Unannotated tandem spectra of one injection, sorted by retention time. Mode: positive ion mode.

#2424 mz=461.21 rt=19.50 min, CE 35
main peaks (> 25 %): 242.09. other peaks (≤ 25 %): 224.17	443.24.

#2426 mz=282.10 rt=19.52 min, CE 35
main peaks (> 25 %): 103.05	184.92	195.03	200.39	211.13	213.21	220.11	232.53	234.15	237.17	240.16	241.09	242.21	247.11	250.17	263.05	264.49	265.25.

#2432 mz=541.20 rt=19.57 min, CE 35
main peaks (> 25 %): 282.12. other peaks (≤ 25 %): 322.08	408.96	409.73	410.76	411.96	491.47	509.63	523.02	525.63.

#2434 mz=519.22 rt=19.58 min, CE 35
main peaks (> 25 %): 388.59. other peaks (≤ 25 %): 258.08	259.39	260.10	387.02	389.58	421.47	422.15	469.08	470.19	498.98.

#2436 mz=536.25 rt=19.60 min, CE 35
main peaks (> 25 %): 277.11	405.03	406.19	407.49	440.04	479.12	517.17	518.38. other peaks (≤ 25 %): 281.19	300.03	315.25	316.07	404.30	436.89	437.94	489.57	516.20	519.31.

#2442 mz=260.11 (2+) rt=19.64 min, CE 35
main peaks (> 25 %): 98.05	242.18. other peaks (≤ 25 %): 99.02	140.17	243.14.

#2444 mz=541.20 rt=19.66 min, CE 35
main peaks (> 25 %): 282.16. other peaks (≤ 25 %): 408.85	409.66	410.63.

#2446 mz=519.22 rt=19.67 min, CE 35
main peaks (> 25 %): 260.04	421.69. other peaks (≤ 25 %): 242.20	258.64	324.89	388.66	389.49	420.84.

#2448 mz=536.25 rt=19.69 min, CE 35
main peaks (> 25 %): 479.13. other peaks (≤ 25 %): 310.30	347.31	356.17	372.01	374.17	403.58	404.18	406.72	439.96	442.53	444.43	449.14	451.04	468.22	492.88	508.17	520.17.

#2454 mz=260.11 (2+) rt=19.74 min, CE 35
main peaks (> 25 %): 98.06	242.15. other peaks (≤ 25 %): 99.05	99.94	140.05	162.09	243.17.

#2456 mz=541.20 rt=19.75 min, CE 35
main peaks (> 25 %): 282.10. other peaks (≤ 25 %): 408.86	409.69	410.67.

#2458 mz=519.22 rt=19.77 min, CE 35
main peaks (> 25 %): 260.18	421.11	421.82. other peaks (≤ 25 %): 242.18	259.07	325.05	420.30.

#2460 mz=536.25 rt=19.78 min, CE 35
main peaks (> 25 %): 374.19	406.22	407.06	431.34	439.97	446.46	516.27	519.34. other peaks (≤ 25 %): 177.17	211.95	238.96	254.06	267.19	348.27	396.17	401.16	445.78	494.42.

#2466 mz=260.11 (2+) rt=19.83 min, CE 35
main peaks (> 25 %): 98.02. other peaks (≤ 25 %): 98.99	140.16	242.10	243.11.

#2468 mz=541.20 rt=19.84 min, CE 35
main peaks (> 25 %): 282.08. other peaks (≤ 25 %): 408.86	409.73	410.65.

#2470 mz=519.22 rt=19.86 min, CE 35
main peaks (> 25 %): 260.07	421.93. other peaks (≤ 25 %): 242.11	259.11	324.87	421.12.

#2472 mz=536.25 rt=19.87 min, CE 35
main peaks (> 25 %): 276.97	281.33	375.25	409.35	437.94	440.06	441.40	518.97	520.26. other peaks (≤ 25 %): 283.43	373.24	391.10	397.36	407.07	417.15	492.53	517.27	526.91.

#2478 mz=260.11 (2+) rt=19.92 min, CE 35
main peaks (> 25 %): 98.01	242.07. other peaks (≤ 25 %): 99.07	140.11	243.23.

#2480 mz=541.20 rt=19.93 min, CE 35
main peaks (> 25 %): 282.14. other peaks (≤ 25 %): 408.84	409.70	410.68.

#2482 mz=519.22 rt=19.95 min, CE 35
main peaks (> 25 %): 259.99	421.44	422.24. other peaks (≤ 25 %): 242.29	245.14	260.71	324.67	388.41	389.63	409.64	412.28	420.17	426.62	430.22	445.78	499.34	500.40	501.02.

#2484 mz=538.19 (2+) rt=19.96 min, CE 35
main peaks (> 25 %): 408.59. other peaks (≤ 25 %): 279.24.

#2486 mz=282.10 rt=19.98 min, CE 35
main peaks (> 25 %): 185.14	230.65	232.76	234.67. other peaks (≤ 25 %): 89.01	103.81	184.41	186.09	195.22	200.71	221.50	231.69	233.81	240.17	241.15	250.12	259.94	265.14.

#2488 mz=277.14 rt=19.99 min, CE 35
main peaks (> 25 %): 97.99	260.09. other peaks (≤ 25 %): 99.04	180.11	237.01	261.06.

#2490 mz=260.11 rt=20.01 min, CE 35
main peaks (> 25 %): 98.02	242.12. other peaks (≤ 25 %): 99.01	140.11	243.11.

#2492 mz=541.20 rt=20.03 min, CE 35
main peaks (> 25 %): 282.11. other peaks (≤ 25 %): 408.90	409.70	410.45	411.27	491.32	497.82	509.52	510.21	525.33	525.99.

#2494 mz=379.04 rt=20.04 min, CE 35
main peaks (> 25 %): 309.94	311.98. other peaks (≤ 25 %): 310.96	359.17.

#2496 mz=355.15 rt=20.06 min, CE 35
main peaks (> 25 %): 182.08	312.91	337.03. other peaks (≤ 25 %): 164.13	183.20	198.43	224.60	302.04	313.88	319.03	320.14	330.73	338.07.

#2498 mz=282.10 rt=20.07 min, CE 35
main peaks (> 25 %): 132.96	185.03	200.61	230.79	232.89	233.81	235.08	237.27	240.13	241.06	241.94	246.06	248.96	250.02	263.18	264.46	265.34	273.55.

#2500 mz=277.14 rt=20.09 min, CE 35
main peaks (> 25 %): 98.02	260.09. other peaks (≤ 25 %): 99.02	180.21	233.11	234.98	236.02	237.05	256.06	261.18.

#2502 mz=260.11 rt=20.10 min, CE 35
main peaks (> 25 %): 98.01	242.16. other peaks (≤ 25 %): 99.06	101.04	122.11	139.97	243.18	249.31	250.54	251.33.

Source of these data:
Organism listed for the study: Lotus japonicus
Instrument: LTQ-FT (Thermo Fisher Scientific)
Sample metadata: ecotype: MG-20; organism: Lotus japonicus; tissue: leaf
Study: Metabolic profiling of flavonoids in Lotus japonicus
